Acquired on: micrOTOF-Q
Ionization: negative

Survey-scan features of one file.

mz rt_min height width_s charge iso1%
498.139 2.85 4.3e2 2 - -
580.085 2.85 3.0e2 4 - -
566.120 2.86 2.3e2 2 - -
248.958 2.86 8.4e2 3 1 12
450.127 2.86 4.5e2 4 - -
544.116 2.86 3.3e2 3 - -
679.262 2.86 2.3e2 5 - -
657.281 2.87 7.4e2 6 1 42
591.131 2.87 3.9e2 3 - -
947.281 2.87 2.0e2 2 - -
716.064 2.87 1.9e2 1 - -
858.310 2.87 1.8e2 2 - -
558.106 2.88 6.2e2 5 1 49
398.137 2.88 3.6e2 4 - -
633.120 2.88 2.6e2 6 - -
519.125 2.88 2.4e2 5 - -
586.108 2.88 2.3e2 3 - -
884.324 2.88 1.9e2 2 - -
626.091 2.89 5.2e2 4 - -
457.160 2.89 3.6e2 3 - -
857.306 2.89 3.5e2 2 - -
659.128 2.89 2.3e2 2 - -
658.292 2.89 2.1e2 4 - -
333.109 2.89 2.3e2 4 - -
306.932 2.90 3.0e2 8 - -
565.121 2.90 7.3e2 5 - -
633.107 2.90 3.5e2 4 - -
344.939 2.91 2.0e2 4 - -
304.914 2.91 5.4e2 5 - -
316.951 2.92 5.9e2 3 - -
378.920 2.93 3.8e2 4 - -
210.952 2.93 3.2e2 8 - -
452.921 2.93 2.0e2 5 - -
206.975 2.93 4.6e2 5 - -
566.123 2.93 2.7e2 3 - -
627.097 2.93 2.0e2 6 - -
679.106 2.94 4.9e2 7 - -
574.058 2.94 2.0e2 2 - -
372.899 2.94 2.0e2 3 - -
545.125 2.94 4.2e2 5 - -
612.126 2.94 3.4e2 3 - -
130.965 2.94 3.1e2 5 - -
605.105 2.95 4.1e2 5 - -
747.102 2.95 2.4e2 4 - -
208.963 2.95 2.1e2 3 - -
533.142 2.95 3.5e2 3 - -
478.155 2.95 3.3e2 3 - -
248.960 2.97 8.2e2 6 - -
623.125 2.97 3.1e2 3 - -
276.948 2.97 2.2e2 3 - -
378.915 2.97 5.2e2 1 - -
226.964 2.97 3.4e2 5 - -
589.136 2.97 2.3e2 2 - -
288.940 2.98 2.3e2 3 - -
256.954 2.99 3.8e2 3 - -
565.125 2.99 3.6e2 2 - -
533.154 2.99 5.0e2 2 - -
180.973 2.99 3.3e2 4 - -
158.979 3.00 2.3e2 4 - -
574.065 3.00 1.8e2 3 - -
601.121 3.01 6.1e2 2 - -
623.112 3.01 3.9e2 4 - -
608.125 3.01 3.9e2 1 - -
547.136 3.01 1.8e2 3 - -
428.140 3.02 4.4e2 3 - -
555.133 3.02 7.6e2 6 - -
680.106 3.02 1.8e2 4 - -
951.324 3.03 3.1e2 3 - -
743.092 3.03 2.9e2 6 - -
304.907 3.03 2.6e2 3 - -
695.080 3.03 2.4e2 3 - -
306.938 3.03 1.9e2 2 - -
488.151 3.03 7.4e2 10 - -
605.109 3.03 4.8e2 4 - -
943.322 3.03 2.0e2 3 - -
556.123 3.04 2.8e2 3 - -
559.104 3.04 2.5e2 2 - -
691.095 3.04 2.4e2 5 - -
601.113 3.04 5.7e2 2 - -
431.153 3.04 4.3e2 3 - -
478.156 3.05 3.8e2 3 - -
679.255 3.05 2.4e2 2 - -
586.143 3.05 3.4e2 2 - -
451.189 3.05 1.8e2 3 - -
294.956 3.05 1.8e2 4 - -
623.119 3.07 6.0e2 3 - -
489.156 3.07 4.3e2 5 - -
387.121 3.07 3.2e2 3 - -
226.967 3.08 3.5e2 3 - -
533.153 3.08 3.9e2 4 1 52
501.171 3.08 2.1e2 3 - -
805.089 3.08 1.7e2 5 - -
461.070 3.09 2.8e2 2 - -
675.120 3.09 7.7e2 3 - -
145.933 3.09 2.7e2 4 - -
608.128 3.10 5.3e2 3 - -
341.102 3.10 4.2e2 1 - -
477.163 3.10 3.1e2 1 - -
601.114 3.11 6.9e2 4 - -
541.138 3.11 4.2e2 4 - -
718.224 3.11 3.8e2 1 - -
943.332 3.11 2.9e2 2 - -
431.159 3.11 4.9e2 2 - -
669.100 3.11 3.3e2 8 1 51
571.082 3.11 2.0e2 2 - -
743.110 3.11 1.7e2 3 - -
206.972 3.12 6.0e2 8 - -
378.916 3.12 3.7e2 7 - -
158.978 3.12 2.2e2 6 - -
210.951 3.13 3.5e2 2 - -
130.967 3.13 3.7e2 7 - -
310.933 3.14 5.7e2 2 - -
679.267 3.14 4.0e2 9 - -
680.273 3.14 2.9e2 2 - -
655.261 3.14 1.7e2 4 - -
304.912 3.14 6.7e2 2 - -
443.157 3.14 3.9e2 7 - -
393.080 3.16 7.4e2 3 1 25
384.943 3.16 2.3e2 4 - -
292.927 3.16 1.7e2 1 - -
341.109 3.16 4.8e2 4 - -
347.071 3.16 3.4e2 2 - -
240.915 3.16 2.6e2 5 - -
476.150 3.16 1.9e2 3 - -
310.929 3.17 6.1e2 2 - -
360.911 3.17 2.2e2 4 - -
529.058 3.17 1.7e2 2 - -
458.165 3.18 6.1e2 6 - -
671.259 3.18 2.2e2 8 - -
653.250 3.18 2.0e2 6 1 46
488.159 3.19 2.0e2 2 - -
267.072 3.19 1.7e2 3 - -
658.291 3.19 4.9e2 5 - -
294.953 3.19 3.5e2 2 - -
304.911 3.20 6.0e2 2 - -
452.918 3.20 2.4e2 6 - -
304.916 3.21 5.6e2 8 - -
226.963 3.21 3.2e2 4 - -
240.910 3.22 3.2e2 5 - -
288.940 3.22 2.7e2 6 - -
555.134 3.22 2.3e2 2 - -
235.925 3.22 2.1e2 4 - -
514.891 3.22 3.7e2 4 - -
473.159 3.22 1.8e2 2 - -
239.902 3.23 2.3e2 3 - -
344.934 3.23 3.2e2 2 - -
206.971 3.25 6.1e2 7 - -
180.969 3.26 4.8e2 3 - -
446.902 3.27 4.1e2 6 - -
362.941 3.27 3.4e2 6 - -
210.953 3.27 2.3e2 2 - -
487.146 3.27 8.0e2 6 - -
658.281 3.27 4.0e2 5 - -
387.121 3.27 2.0e2 3 - -
276.949 3.28 3.1e2 3 - -
368.985 3.28 2.5e2 3 - -
298.093 3.28 3.4e2 4 - -
489.159 3.29 2.6e2 2 - -
378.917 3.30 6.5e2 3 - -
316.945 3.30 6.8e2 11 - -
180.975 3.30 6.2e2 5 - -
239.905 3.32 1.9e2 2 - -
437.087 3.33 3.9e2 3 - -
306.936 3.33 3.2e2 9 - -
679.271 3.33 1.9e2 2 - -
440.888 3.33 1.7e2 3 - -
180.972 3.35 4.7e2 2 - -
384.937 3.35 4.4e2 6 - -
235.923 3.35 3.0e2 4 - -
276.951 3.35 2.1e2 4 - -
384.931 3.35 4.4e2 4 - -
496.872 3.35 1.9e2 2 - -
368.975 3.36 2.4e2 3 - -
512.852 3.36 1.6e2 3 - -
360.916 3.36 2.6e2 1 - -
294.955 3.37 2.7e2 3 - -
514.899 3.37 2.5e2 3 - -
316.947 3.38 7.6e2 7 - -
378.919 3.38 6.4e2 6 - -
158.978 3.38 3.9e2 9 - -
446.900 3.38 3.4e2 5 - -
428.888 3.39 2.1e2 4 - -
440.892 3.39 2.0e2 2 - -
239.906 3.39 1.8e2 2 - -
180.973 3.40 6.1e2 2 - -
298.095 3.40 3.6e2 2 - -
306.936 3.40 2.9e2 3 - -
304.910 3.40 6.7e2 5 - -
256.955 3.40 4.3e2 11 - -
344.934 3.40 2.1e2 4 - -
658.284 3.41 4.0e2 7 - -
210.951 3.41 3.8e2 2 - -
387.115 3.42 2.9e2 6 - -
226.967 3.42 1.9e2 3 - -
341.103 3.44 4.7e2 4 - -
131.069 3.44 3.7e2 2 - -
629.109 3.44 2.2e2 2 - -
199.058 3.45 2.5e2 4 - -
571.073 3.45 4.5e2 2 - -
589.144 3.45 3.8e2 2 - -
355.103 3.46 3.7e2 5 - -
555.107 3.46 8.4e2 7 - -
310.934 3.46 3.9e2 2 - -
743.119 3.46 3.6e2 3 - -
542.133 3.46 2.9e2 5 - -
955.311 3.46 2.6e2 2 - -
749.206 3.46 2.0e2 3 - -
676.124 3.47 3.6e2 7 - -
593.245 3.47 2.2e2 4 - -
623.094 3.47 8.2e2 5 - -
669.102 3.47 4.7e2 3 - -
976.800 3.47 2.2e2 2 - -
585.144 3.48 4.9e2 7 1 52
556.110 3.48 4.6e2 4 - -
783.196 3.48 2.4e2 1 - -
954.316 3.49 4.8e2 4 2 131
965.811 3.49 6.7e2 3 - -
954.303 3.49 3.9e2 3 2 162
475.161 3.49 2.8e2 2 - -
794.699 3.49 2.7e2 4 - -
493.134 3.50 7.4e2 5 - -
718.230 3.50 5.7e2 3 - -
999.300 3.50 3.2e2 3 - -
962.299 3.50 2.4e2 3 - -
691.086 3.50 5.2e2 7 - -
981.291 3.50 2.4e2 3 - -
743.106 3.51 3.8e2 8 - -
760.192 3.51 2.1e2 3 - -
783.705 3.51 1.9e2 3 - -
737.080 3.51 2.2e2 3 - -
470.247 3.51 1.6e2 2 - -
571.072 3.52 3.2e2 3 - -
759.080 3.52 2.3e2 6 - -
306.935 3.53 2.4e2 2 - -
745.229 3.54 3.1e2 5 - -
304.915 3.54 3.5e2 2 - -
531.127 3.54 1.9e2 3 - -
657.283 3.55 7.5e2 2 - -
387.117 3.55 3.0e2 2 - -
514.894 3.55 2.4e2 2 - -
384.935 3.56 3.2e2 3 - -
341.107 3.56 5.5e2 11 - -
745.241 3.57 3.5e2 3 - -
675.109 3.57 2.3e2 3 - -
235.929 3.57 1.9e2 4 - -
226.965 3.58 3.2e2 3 - -
410.046 3.58 3.1e2 2 - -
807.210 3.58 1.7e2 2 - -
569.150 3.58 5.0e2 6 - -
663.228 3.58 3.2e2 4 1 61
547.166 3.58 1.9e2 3 - -
677.248 3.58 1.7e2 2 - -
256.954 3.59 4.4e2 3 - -
658.277 3.59 3.2e2 3 - -
791.242 3.59 2.6e2 4 - -
589.134 3.59 2.0e2 4 - -
387.109 3.59 2.0e2 3 - -
785.229 3.59 1.9e2 3 - -
130.965 3.59 3.1e2 4 - -
473.151 3.60 3.2e2 2 - -
178.977 3.60 2.6e2 2 - -
549.260 3.60 2.1e2 3 - -
595.266 3.61 3.6e2 5 - -
276.948 3.61 2.1e2 3 - -
404.035 3.61 1.8e2 6 - -
243.171 3.62 1.6e2 2 - -
502.160 3.63 4.6e2 3 - -
256.956 3.64 4.4e2 6 - -
512.857 3.64 2.4e2 4 - -
518.161 3.64 1.8e2 4 - -
206.973 3.64 5.8e2 13 - -
226.966 3.65 3.3e2 4 - -
446.903 3.65 3.2e2 5 - -
455.164 3.65 4.9e2 3 - -
529.159 3.65 3.7e2 5 - -
513.161 3.66 6.2e2 5 - -
362.941 3.67 1.8e2 4 - -
415.092 3.67 3.6e2 4 - -
503.133 3.68 3.7e2 5 - -
282.096 3.69 1.7e2 3 - -
533.155 3.69 7.2e2 5 - -
276.947 3.69 3.7e2 5 - -
384.934 3.70 3.4e2 4 - -
440.887 3.70 3.6e2 1 - -
514.887 3.70 2.8e2 9 - -
158.978 3.72 3.0e2 3 - -
239.902 3.72 2.6e2 7 - -
292.928 3.72 2.4e2 5 - -
341.105 3.73 4.7e2 12 - -
411.092 3.73 2.1e2 2 - -
452.918 3.74 4.0e2 2 - -
130.967 3.74 3.7e2 16 - -
119.051 3.74 2.5e2 2 - -
433.071 3.74 3.1e2 3 - -
304.913 3.75 7.2e2 16 - -
146.956 3.75 2.7e2 3 - -
298.090 3.76 8.2e2 2 - -
344.934 3.76 2.8e2 4 - -
367.107 3.77 3.7e2 4 1 27
320.071 3.78 3.8e2 3 - -
298.094 3.78 7.4e2 5 - -
422.108 3.79 3.5e2 3 - -
114.990 3.79 2.1e2 2 - -
466.095 3.79 2.7e2 2 - -
355.122 3.80 2.2e2 3 - -
378.914 3.81 6.3e2 4 - -
208.963 3.81 2.4e2 2 - -
354.121 3.82 6.9e2 5 - -
446.902 3.82 4.4e2 8 - -
653.268 3.82 2.3e2 2 - -
387.116 3.83 3.7e2 2 - -
276.949 3.84 3.8e2 3 - -
452.924 3.84 3.0e2 2 - -
235.926 3.85 3.1e2 4 - -
428.891 3.86 2.1e2 4 - -
210.954 3.86 4.1e2 4 - -
276.946 3.87 2.7e2 5 - -
520.906 3.87 2.7e2 5 - -
573.149 3.88 1.9e2 4 - -
512.857 3.88 1.6e2 3 - -
500.179 3.90 7.0e2 3 1 35
514.894 3.90 1.8e2 2 - -
544.161 3.90 3.4e2 4 - -
384.936 3.92 3.9e2 13 - -
180.978 3.92 3.2e2 3 - -
428.893 3.92 2.3e2 2 - -
514.886 3.92 2.0e2 1 - -
190.925 3.93 2.1e2 2 - -
294.953 3.93 2.0e2 2 - -
502.900 3.93 1.8e2 3 - -
206.974 3.94 7.3e2 10 - -
356.926 3.94 1.7e2 3 - -
306.932 3.95 3.3e2 4 - -
178.976 3.96 2.8e2 4 - -
387.118 3.96 2.1e2 4 - -
208.963 3.97 2.3e2 2 - -
158.979 3.97 2.6e2 3 - -
583.128 3.98 3.4e2 3 - -
372.904 3.98 2.5e2 7 - -
428.888 3.98 2.0e2 4 - -
235.927 3.98 2.0e2 6 - -
446.900 3.98 4.0e2 3 - -
276.948 3.98 2.8e2 4 - -
235.923 3.98 2.3e2 6 - -
520.912 3.98 1.7e2 2 - -
512.862 3.99 2.4e2 3 - -
362.941 3.99 2.1e2 5 - -
180.973 4.00 6.3e2 3 - -
114.989 4.00 2.0e2 6 - -
444.872 4.00 1.8e2 1 - -
378.918 4.01 7.8e2 5 - -
593.254 4.01 4.4e2 3 - -
517.165 4.01 2.4e2 2 - -
593.247 4.02 4.1e2 3 - -
341.106 4.02 4.0e2 5 - -
579.140 4.02 3.3e2 2 - -
558.157 4.02 2.7e2 2 - -
547.241 4.02 3.7e2 3 - -
647.124 4.02 2.9e2 3 - -
557.151 4.04 8.1e2 3 - -
384.930 4.04 3.3e2 4 - -
394.895 4.04 2.6e2 5 - -
178.980 4.04 1.8e2 2 - -
389.089 4.05 5.4e2 5 - -
224.095 4.05 5.3e2 2 - -
411.098 4.05 4.3e2 2 - -
433.074 4.05 3.7e2 4 - -
514.907 4.05 1.9e2 3 - -
389.084 4.06 5.4e2 3 - -
210.947 4.06 2.8e2 6 - -
501.070 4.06 2.0e2 3 - -
256.955 4.06 4.3e2 4 - -
457.066 4.06 2.0e2 3 - -
130.967 4.08 5.2e2 2 - -
209.010 4.08 2.3e2 1 - -
119.049 4.08 1.7e2 4 - -
240.918 4.09 3.1e2 1 - -
509.222 4.10 5.5e2 4 - -
158.978 4.10 3.6e2 3 - -
378.915 4.10 7.0e2 4 - -
226.967 4.10 4.3e2 8 - -
274.996 4.11 5.7e2 2 - -
360.910 4.11 2.8e2 5 - -
387.117 4.11 2.2e2 5 - -
336.968 4.12 2.9e2 2 - -
308.921 4.12 2.0e2 2 - -
596.838 4.12 1.7e2 3 - -
621.191 4.13 2.7e2 3 - -
384.928 4.14 2.4e2 2 - -
316.947 4.14 8.6e2 11 - -
514.893 4.14 2.8e2 3 - -
288.937 4.15 3.1e2 5 - -
256.954 4.16 4.3e2 5 - -
158.980 4.16 2.8e2 3 - -
452.921 4.16 2.7e2 4 - -
341.111 4.17 3.7e2 7 - -
277.159 4.18 2.1e2 2 - -
344.936 4.18 2.9e2 5 - -
304.914 4.19 7.8e2 9 - -
440.889 4.19 3.5e2 5 - -
